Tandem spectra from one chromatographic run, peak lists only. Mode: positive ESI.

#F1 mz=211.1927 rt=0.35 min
[
[88.1134,10000]
[129.0518,5000]
[211.1909,2445]
[169.0991,1105]
[193.0884,661]
[105.0357,627]
[104.9963,522]
[129.0731,502]
[127.0777,421]
[149.0603,415]
[98.9846,338]
[150.0589,312]
[170.0791,222]
[169.1202,221]
[151.0951,209]
[109.0414,177]
[165.0709,175]
[151.0457,167]
[102.1253,137]
[95.0640,132]
[127.0672,115]
[55.0588,101]
]

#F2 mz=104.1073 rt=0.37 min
[
[104.1041,10000]
[60.0812,3254]
[58.0656,2213]
[59.0743,255]
]

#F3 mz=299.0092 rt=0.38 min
[
[217.0817,10000]
[135.0035,5801]
[299.0088,3264]
[217.1041,2396]
[187.0015,1669]
[130.9379,1321]
[258.0799,978]
[221.0561,972]
[255.0179,795]
[239.0935,587]
[255.1329,530]
[129.0584,482]
[216.9984,470]
[104.9948,416]
[207.1092,398]
[239.0868,342]
[217.0477,326]
[280.9631,309]
[243.0605,288]
[238.9965,285]
[88.9790,278]
[153.0115,251]
[180.9829,248]
[281.2257,247]
[165.0836,237]
[258.0526,237]
[243.0739,230]
[100.1114,222]
]

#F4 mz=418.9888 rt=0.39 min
[
[418.9917,10000]
[268.9984,7896]
[186.9930,6777]
[254.9825,4775]
[255.0575,2759]
[104.9926,2332]
[172.9802,1110]
[359.0574,1026]
[337.1050,911]
[149.0264,881]
[375.2822,699]
[336.9787,663]
[262.9686,585]
[337.0602,497]
[315.1066,481]
[298.9220,468]
[299.0537,468]
[299.1245,468]
[164.9240,464]
[359.0857,342]
[359.2409,342]
[358.9734,342]
[336.1993,331]
[128.9627,307]
[254.9603,288]
[255.1322,216]
[359.1325,171]
[337.1795,166]
]

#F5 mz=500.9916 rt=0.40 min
[
[268.9986,10000]
[500.9911,8306]
[186.9964,5412]
[433.0061,2687]
[418.9852,2497]
[254.9861,2374]
[104.9915,1838]
[337.0679,1580]
[419.0841,1469]
[172.9902,755]
[298.9317,744]
[254.9748,688]
[351.0011,538]
[255.0662,458]
[419.0596,294]
[145.1197,173]
]

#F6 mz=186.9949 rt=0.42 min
[
[104.9925,10000]
[186.9943,4802]
[145.0961,590]
[74.0979,468]
[60.0538,197]
[144.0623,131]
[128.1070,123]
[67.0589,119]
[109.1004,114]
[107.0904,113]
[93.0680,105]
]

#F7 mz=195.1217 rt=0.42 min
[
[195.1207,10000]
[136.0742,4165]
[163.0391,2915]
[153.1035,2825]
[89.0615,2155]
[133.0849,1921]
[178.1045,1604]
[88.1141,1354]
[136.0445,1261]
[151.0933,886]
[136.0522,841]
[83.0628,657]
[177.0982,640]
[167.1372,621]
[149.0574,587]
[135.0408,558]
[116.9659,520]
[153.0723,297]
[136.1065,280]
[111.0580,253]
]

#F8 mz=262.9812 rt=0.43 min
[
[262.9828,10000]
[104.9926,2979]
[143.0567,2366]
[193.9812,1940]
[164.9228,1698]
[228.0171,1493]
[203.0757,1208]
[203.1431,1007]
[204.9116,910]
[203.1131,906]
[180.9774,855]
[142.9371,845]
[143.0195,760]
[245.1084,663]
[203.1054,604]
[132.0909,487]
[101.0129,426]
[55.0577,419]
[84.0821,389]
[82.9987,322]
[211.9907,309]
]

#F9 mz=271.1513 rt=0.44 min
[
[271.1519,10000]
[253.1766,926]
[165.0890,431]
[254.1462,428]
[171.1212,410]
[226.9921,390]
[243.2063,349]
[128.9498,330]
[98.0977,288]
[254.9308,286]
[127.0878,252]
[197.0936,251]
[154.1175,222]
[236.1736,206]
[99.0995,201]
[211.0305,195]
[88.1117,189]
[187.1437,184]
[100.1094,179]
[67.0569,147]
[100.0739,134]
[137.0558,105]
[109.1041,93]
[95.0879,87]
[170.0097,58]
]

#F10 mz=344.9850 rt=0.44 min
[
[328.0865,10000]
[262.9829,5566]
[344.9816,3320]
[262.1222,2070]
[88.1138,1997]
[328.1963,1986]
[181.0243,1475]
[98.9918,1364]
[128.9561,1245]
[285.0635,1234]
[98.9828,1234]
[153.0645,1130]
[102.1296,1108]
[310.1478,966]
[104.9929,936]
[77.0421,802]
[328.0097,662]
[328.0250,662]
[216.0225,537]
[181.0100,369]
[100.1142,366]
[90.0611,347]
[285.1719,309]
[240.9521,284]
[140.1422,216]
]

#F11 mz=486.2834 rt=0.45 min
[
[486.2838,10000]
[100.1131,3689]
[387.1798,1017]
[83.0871,360]
[105.0705,315]
[121.0656,125]
[267.1234,120]
[55.0575,117]
[484.7357,106]
]

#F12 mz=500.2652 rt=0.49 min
[
[500.2611,10000]
[387.1843,9170]
[105.0712,2500]
[483.3596,2096]
[121.0660,1688]
[114.0910,1244]
[267.1202,1095]
[440.1109,962]
[88.1125,775]
[369.1555,621]
[374.9691,537]
[114.0706,518]
[175.1371,489]
[291.2243,473]
[483.3459,457]
[114.1068,419]
[233.1684,388]
[117.0906,325]
[281.1098,310]
[102.1315,303]
[440.0703,291]
[281.0920,232]
[260.0186,224]
[251.1893,220]
[483.3182,203]
[129.0583,184]
[88.0869,173]
[147.0650,168]
]

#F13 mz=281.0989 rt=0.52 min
[
[281.1017,10000]
[119.0505,6185]
[239.1486,2858]
[160.9989,2189]
[159.0333,2064]
[221.0599,1858]
[100.9755,1769]
[202.0455,1751]
[222.1199,1521]
[84.0834,1517]
[98.9763,1471]
[127.0887,1389]
[91.0575,1343]
[221.1386,1308]
[150.0285,1143]
[198.1566,1139]
[203.0553,1104]
[137.0630,1009]
[158.9106,976]
[161.0419,915]
[264.2010,915]
[85.0412,909]
[155.0604,876]
[88.1109,809]
[161.0314,782]
[154.0935,765]
[141.0992,753]
[149.0269,752]
]

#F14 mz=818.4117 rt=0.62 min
[
[415.2133,10000]
[432.2398,5024]
[818.4130,3162]
[387.1820,2722]
[404.2087,1531]
[119.0863,1000]
[281.1394,511]
[135.0812,269]
[267.1226,195]
[397.2026,168]
[295.1186,140]
[105.0712,124]
]

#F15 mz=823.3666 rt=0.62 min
[
[437.1952,10000]
[823.3690,2988]
[409.1638,2568]
]

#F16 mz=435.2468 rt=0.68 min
[
[418.2209,10000]
[120.0884,2225]
[119.0874,2195]
[435.2439,1893]
[121.0910,1023]
[135.0801,886]
[137.0876,703]
[136.0911,681]
[417.2103,623]
[284.1403,400]
[136.0814,291]
[374.9242,262]
[108.0898,247]
[352.9806,191]
[149.0701,166]
[83.0519,154]
[128.9532,115]
]

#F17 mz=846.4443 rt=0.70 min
[
[415.2120,10000]
[432.2380,4685]
[846.4346,3772]
[119.0861,952]
[281.1391,568]
[135.0810,269]
[295.1169,144]
[397.2051,140]
]

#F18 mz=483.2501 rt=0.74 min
[
[483.2492,10000]
[415.2145,2659]
[69.0475,2390]
[119.0872,936]
[283.1696,367]
[230.2433,331]
[135.0788,276]
[378.9753,146]
[362.9745,143]
[107.0905,136]
[256.2623,130]
[362.8925,107]
[281.1488,94]
[88.1132,88]
[97.0760,74]
[89.0630,71]
]

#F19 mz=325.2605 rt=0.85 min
[
[88.1134,10000]
[208.1702,7328]
[180.1779,3675]
[242.1803,3548]
[283.1701,2792]
[308.2540,2293]
[224.1113,2235]
[266.1856,2233]
[224.1360,1862]
[238.1465,1535]
[163.1456,1430]
[84.0818,1407]
[308.2669,1092]
[93.0701,1000]
[226.1796,998]
[223.1055,991]
[196.1422,929]
[308.1770,874]
[127.0888,701]
[193.0117,691]
[164.9316,639]
[293.1818,639]
[83.0892,567]
[95.0880,485]
[127.0467,421]
[283.1877,419]
[100.1164,415]
[256.9728,399]
]

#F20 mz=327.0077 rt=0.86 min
[
[327.0116,10000]
[98.9845,7794]
[174.9924,5856]
[251.0014,5837]
[215.0260,2399]
[153.0686,1346]
[309.0530,1331]
[152.0641,1283]
[88.1138,1135]
[251.0455,1125]
[233.0337,1011]
[266.9859,928]
[240.1282,587]
[229.1077,573]
[204.9457,542]
[100.1174,379]
[59.0604,364]
[77.0408,332]
[209.0475,274]
[164.9350,243]
[51.0274,203]
[146.9159,172]
[80.9748,170]
[62.9872,150]
[228.0909,143]
[99.0571,94]
]

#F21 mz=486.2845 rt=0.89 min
[
[486.2857,10000]
[88.1137,1650]
[100.1147,1624]
[387.1779,751]
[399.2498,349]
[469.2470,252]
[83.0861,215]
[360.0361,147]
[343.0010,144]
[365.9993,111]
[469.3769,84]
[371.3257,75]
[366.1465,74]
[55.0566,67]
]

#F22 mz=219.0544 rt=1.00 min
[
[98.9760,10000]
[159.0319,3447]
[158.9962,2163]
[203.1440,612]
[219.0549,430]
[54.9888,422]
[71.9542,292]
[157.0543,214]
[133.0971,190]
[119.0901,166]
[158.9103,159]
[177.0573,126]
[175.1443,100]
]

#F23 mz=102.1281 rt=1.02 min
[
[102.1296,10000]
[60.0477,4749]
[60.0840,2925]
[58.0680,252]
[61.0683,107]
[74.0992,105]
[57.0751,87]
]

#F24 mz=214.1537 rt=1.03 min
[
[197.1268,10000]
[214.1536,5264]
[113.0362,4565]
[127.0880,3772]
[155.0831,2607]
[85.0427,2524]
[113.9463,1204]
[172.1389,1151]
[172.9822,1130]
[127.0328,565]
[197.1598,528]
[154.9815,468]
[121.1024,414]
[197.1496,352]
[130.9811,287]
[112.9676,266]
[70.0691,210]
[173.1357,165]
[89.1198,118]
]

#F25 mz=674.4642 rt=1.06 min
[
[674.4648,10000]
[88.1156,1440]
[614.7720,931]
[506.8221,846]
[612.8121,698]
[489.2540,623]
[488.8272,623]
[657.4599,241]
[545.3110,219]
]

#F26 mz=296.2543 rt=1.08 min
[
[149.0233,10000]
[279.1598,2883]
[296.2570,2166]
[205.0861,1399]
[57.0737,417]
[121.0298,295]
[223.0958,158]
[167.0339,128]
[184.0185,112]
]

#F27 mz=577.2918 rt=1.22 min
[
[577.2906,10000]
[560.3817,1547]
[59.0627,497]
[456.9452,305]
[133.0905,219]
[448.2750,201]
[177.1176,190]
[121.0661,157]
[233.1917,109]
[517.1209,108]
[413.2531,97]
[560.3366,56]
]

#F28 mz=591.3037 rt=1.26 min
[
[591.3078,10000]
[574.4041,1131]
[59.0631,715]
[247.2065,230]
[533.3431,156]
[292.2382,115]
[291.2322,115]
[165.0907,87]
[574.3748,81]
[533.3660,78]
]

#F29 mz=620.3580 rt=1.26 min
[
[620.3590,10000]
[88.1131,1610]
[603.4081,253]
[415.2289,102]
[618.3826,99]
[119.0834,71]
[454.7673,64]
]

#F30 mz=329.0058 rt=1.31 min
[
[98.9844,10000]
[329.0049,8477]
[174.9925,4421]
[252.9952,3618]
[176.9885,2229]
[251.0007,2069]
[102.1267,764]
[270.1444,594]
[88.1132,439]
[269.1835,431]
[162.9292,335]
[80.9738,333]
[268.9450,323]
[268.2651,296]
[164.9235,285]
[128.9541,270]
[187.1154,270]
[181.0674,265]
[246.9982,258]
[312.1875,232]
[312.2209,232]
[100.9865,231]
[268.8976,215]
[252.0480,209]
[246.9294,206]
[225.0136,197]
[284.8713,166]
[268.9295,162]
]

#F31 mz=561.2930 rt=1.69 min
[
[561.2958,10000]
[59.0628,1055]
[423.0711,127]
[503.2354,121]
[559.4976,91]
[501.1099,86]
[544.3849,54]
]

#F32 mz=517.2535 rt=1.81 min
[
[517.2581,10000]
[119.0871,3230]
[458.2910,1238]
[383.1874,1234]
[334.2947,881]
[397.1698,663]
[133.0616,566]
[249.1099,387]
[105.0713,377]
[500.3484,313]
[328.2876,301]
[434.2434,292]
[328.3082,286]
[414.2699,285]
[263.1288,284]
[332.8846,256]
[119.0511,191]
[161.0143,178]
[243.1063,164]
[458.3198,150]
[412.8893,142]
[397.1932,140]
[169.1055,137]
[91.0577,134]
[327.2843,127]
[131.0095,120]
[59.0688,108]
[293.1104,105]
]

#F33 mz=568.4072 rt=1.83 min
[
[510.3543,10000]
[184.0729,1565]
[568.4067,1417]
[492.3436,681]
[104.1080,186]
]

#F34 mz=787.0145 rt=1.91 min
[
[532.3365,10000]
[787.0087,2362]
[473.2631,2312]
[533.3417,734]
[104.1081,185]
[474.2671,151]
]

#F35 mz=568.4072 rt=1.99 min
[
[510.3546,10000]
[568.4086,1427]
[184.0738,1160]
[492.3452,740]
[104.1085,249]
]

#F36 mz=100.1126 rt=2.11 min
[
[100.1149,10000]
[55.0577,9883]
[83.0866,7969]
[54.8929,475]
[58.0651,322]
[53.0408,283]
[59.0696,101]
]

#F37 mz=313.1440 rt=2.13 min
[
[149.0234,10000]
[91.0556,7231]
[313.1418,5361]
[205.0847,2971]
[121.0291,580]
[84.0861,363]
[296.1564,340]
[127.0834,334]
[212.1352,288]
[183.0958,267]
[65.0394,213]
[296.1666,113]
]

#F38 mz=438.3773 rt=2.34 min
[
[438.3766,10000]
[239.1488,8970]
[421.3542,5713]
[133.0849,2300]
[89.0590,1074]
[169.0269,876]
[403.3129,852]
[421.2787,816]
[88.1133,626]
[177.1085,520]
[351.2052,454]
[337.2223,445]
[351.2471,353]
[253.1178,300]
[256.9588,292]
[403.3405,271]
[252.1308,171]
[355.2202,152]
[334.0174,148]
[177.1222,143]
[229.9595,143]
[166.1025,139]
[272.0019,133]
[421.2548,111]
]

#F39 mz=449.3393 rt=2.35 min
[
[449.3377,10000]
[59.0626,3906]
[366.2063,842]
[337.1458,539]
[88.1131,402]
[366.2549,374]
[305.1671,256]
[267.1552,160]
]

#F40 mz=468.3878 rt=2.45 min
[
[468.3900,10000]
[283.1758,5176]
[451.3609,2012]
[133.0855,1068]
[89.0611,770]
[177.1111,580]
[88.1145,276]
[239.1513,202]
[195.1167,144]
[451.4426,93]
[381.2548,85]
[102.1268,71]
[221.1398,65]
]

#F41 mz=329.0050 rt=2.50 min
[
[329.0081,10000]
[98.9853,8765]
[174.9928,4558]
[252.9966,3499]
[250.9980,2156]
[176.9896,1951]
[102.1310,839]
[312.2985,812]
[312.2063,687]
[270.1404,552]
[162.9302,440]
[80.9727,366]
[88.1143,340]
[128.9543,211]
[215.1296,207]
[294.2238,182]
[136.9486,165]
[100.9919,142]
[118.9396,116]
[253.0170,112]
[101.1075,107]
[213.1509,103]
[59.0730,95]
[74.0963,91]
]

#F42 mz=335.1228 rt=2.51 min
[
[335.1263,10000]
[149.0237,1365]
[256.9649,319]
[223.0965,178]
[252.1696,156]
[88.1152,145]
[216.9507,123]
[210.1336,103]
[205.0806,94]
[234.1621,91]
[228.9003,90]
[291.2499,81]
[128.9540,81]
[180.1109,80]
[276.1326,79]
[251.1577,75]
[251.0966,75]
[251.1190,75]
[205.9148,68]
]

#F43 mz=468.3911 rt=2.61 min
[
[468.3845,10000]
[283.1750,5181]
[451.3627,2089]
[177.1102,1016]
[133.0865,953]
[195.1209,287]
[239.1492,266]
[89.0591,257]
[381.2151,233]
[88.1134,206]
[415.3129,156]
[408.1646,154]
[381.2448,149]
[89.0645,140]
[102.1247,130]
[71.0897,113]
[124.0755,106]
[221.1357,85]
[410.2460,77]
[451.3332,71]
]

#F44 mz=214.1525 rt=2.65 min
[
[197.1288,10000]
[214.1547,9985]
[155.0812,4021]
[113.0355,3933]
[127.0865,3135]
[85.0407,1716]
[172.1059,912]
[172.9868,900]
[127.0371,747]
[113.9494,594]
[197.0896,540]
[112.9665,500]
[88.1122,442]
[155.0116,426]
[158.0257,403]
[131.0802,392]
[154.9781,346]
[84.0810,334]
[70.0664,331]
[128.9563,316]
[184.0948,290]
[130.9758,269]
[113.0732,228]
[137.0810,225]
[169.1295,222]
[197.1621,180]
[196.0931,180]
[140.9984,178]
]

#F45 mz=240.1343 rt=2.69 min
[
[240.1363,10000]
[127.0878,6406]
[85.0418,2810]
[198.0911,787]
[180.9782,768]
[223.1171,646]
[181.0972,630]
[195.1219,629]
[198.1580,524]
[163.0765,514]
[149.0221,513]
[198.1209,490]
[139.0854,425]
[147.0986,408]
[157.0967,354]
[153.0999,342]
[106.0403,328]
[84.0826,292]
[156.0805,270]
[98.9627,269]
[97.0799,266]
[155.0819,239]
[128.0522,231]
[102.0922,219]
[223.1519,215]
[157.9774,211]
[164.0820,192]
[88.1120,181]
]

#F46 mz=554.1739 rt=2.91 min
[
[371.1019,10000]
[355.0704,6772]
[554.1765,2930]
[223.0641,2400]
[281.0508,2089]
[266.9987,1736]
[537.1478,977]
[207.0318,974]
[297.0842,511]
[519.1410,500]
[341.0177,309]
[537.4370,270]
[445.1211,204]
[429.0878,200]
[73.0484,182]
[503.1040,169]
]

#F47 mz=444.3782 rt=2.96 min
[
[444.3794,10000]
[59.0631,3491]
[427.3051,1709]
[315.1787,925]
[102.1280,318]
[409.2476,255]
[185.1162,244]
[427.3857,204]
[277.2173,187]
[88.1142,135]
[217.9678,106]
[165.0930,104]
[233.1911,96]
[209.1167,91]
[121.0656,89]
[427.2305,74]
[361.1934,68]
[133.0866,67]
[329.2889,65]
[399.2532,54]
[177.1129,54]
[139.1147,53]
]

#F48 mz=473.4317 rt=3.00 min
[
[473.4307,10000]
[88.1132,9380]
[413.2655,1775]
[88.0774,249]
[414.2668,137]
[415.2677,122]
]

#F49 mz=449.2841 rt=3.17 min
[
[367.2814,10000]
[449.2860,4160]
[59.0628,2896]
[389.2628,2129]
[104.9918,769]
[315.2285,742]
[350.3403,125]
]

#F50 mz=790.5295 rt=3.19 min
[
[790.5352,10000]
[446.2436,5430]
[309.2104,1065]
[383.2458,442]
[728.5422,328]
[727.5356,265]
[653.5024,150]
[730.5432,150]
[445.2848,146]
[635.4839,135]
[475.2932,131]
[636.5004,124]
[444.2654,113]
[728.5187,79]
[444.2854,59]
]

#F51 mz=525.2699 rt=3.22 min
[
[465.2492,10000]
[525.2723,3391]
[391.2098,2024]
[443.2431,593]
[443.2631,375]
[212.9998,375]
[405.2350,302]
[463.1852,276]
[180.9733,168]
[367.2894,157]
[465.1779,123]
[433.1711,111]
]

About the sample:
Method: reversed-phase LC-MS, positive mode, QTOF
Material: lipid standards
Run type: standard
Dataset: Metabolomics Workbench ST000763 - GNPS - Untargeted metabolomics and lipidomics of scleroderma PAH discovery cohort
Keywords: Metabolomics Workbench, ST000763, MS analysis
